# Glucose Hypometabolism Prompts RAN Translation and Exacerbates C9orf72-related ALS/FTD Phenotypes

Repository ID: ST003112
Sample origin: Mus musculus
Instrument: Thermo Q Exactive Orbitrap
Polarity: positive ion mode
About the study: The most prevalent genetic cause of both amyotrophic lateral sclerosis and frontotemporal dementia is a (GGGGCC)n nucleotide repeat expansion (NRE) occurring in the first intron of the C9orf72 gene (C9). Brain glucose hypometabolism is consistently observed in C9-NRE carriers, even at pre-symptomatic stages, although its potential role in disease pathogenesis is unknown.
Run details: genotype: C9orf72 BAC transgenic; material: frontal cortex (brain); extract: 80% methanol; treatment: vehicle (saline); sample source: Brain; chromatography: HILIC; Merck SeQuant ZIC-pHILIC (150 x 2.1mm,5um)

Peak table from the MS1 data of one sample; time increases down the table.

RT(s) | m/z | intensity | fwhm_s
398 | 218.033 | 2.1e4 | 14
398 | 224.087 | 1.5e4 | 15
399 | 134.081 | 4.0e4 | 13
399 | 166.054 | 2.8e4 | 75
399 | 108.044 | 2.2e4 | 42
400 | 128.953 | 2.0e5 | 35
400 | 85.028 | 1.4e5 | 5
400 | 207.077 | 4.6e4 | 18
400 | 208.990 | 4.5e4 | 123
400 | 581.701 | 3.0e4 | 9
400 | 168.945 | 3.0e4 | 24
402 | 176.106 | 1.5e5 | 29
402 | 322.909 | 6.7e4 | 34
402 | 156.101 | 3.9e4 | 94
402 | 263.031 | 2.7e4 | 24
402 | 138.127 | 2.6e4 | 21
402 | 202.086 | 2.5e4 | 21
402 | 731.455 | 1.7e4 | 6
403 | 226.104 | 1.6e5 | 12
403 | 223.057 | 1.4e5 | 31
403 | 230.230 | 3.8e4 | 18
403 | 244.932 | 3.5e4 | 17
403 | 161.070 | 3.1e4 | 38
403 | 131.089 | 1.4e4 | 12
404 | 145.049 | 1.5e5 | 13
404 | 162.008 | 4.7e4 | 20
404 | 186.995 | 2.7e4 | 14
404 | 210.169 | 2.3e4 | 25
405 | 137.079 | 1.9e5 | 19
405 | 176.065 | 1.1e5 | 10
405 | 124.112 | 4.6e4 | 167
405 | 258.068 | 4.2e4 | 8
405 | 217.104 | 3.4e4 | 39
405 | 393.296 | 3.0e4 | 10
405 | 179.035 | 3.0e4 | 10
405 | 189.019 | 2.6e4 | 16
407 | 204.090 | 6.3e4 | 10
407 | 172.133 | 4.5e4 | 8
407 | 172.097 | 3.3e4 | 10
407 | 159.099 | 3.0e4 | 6
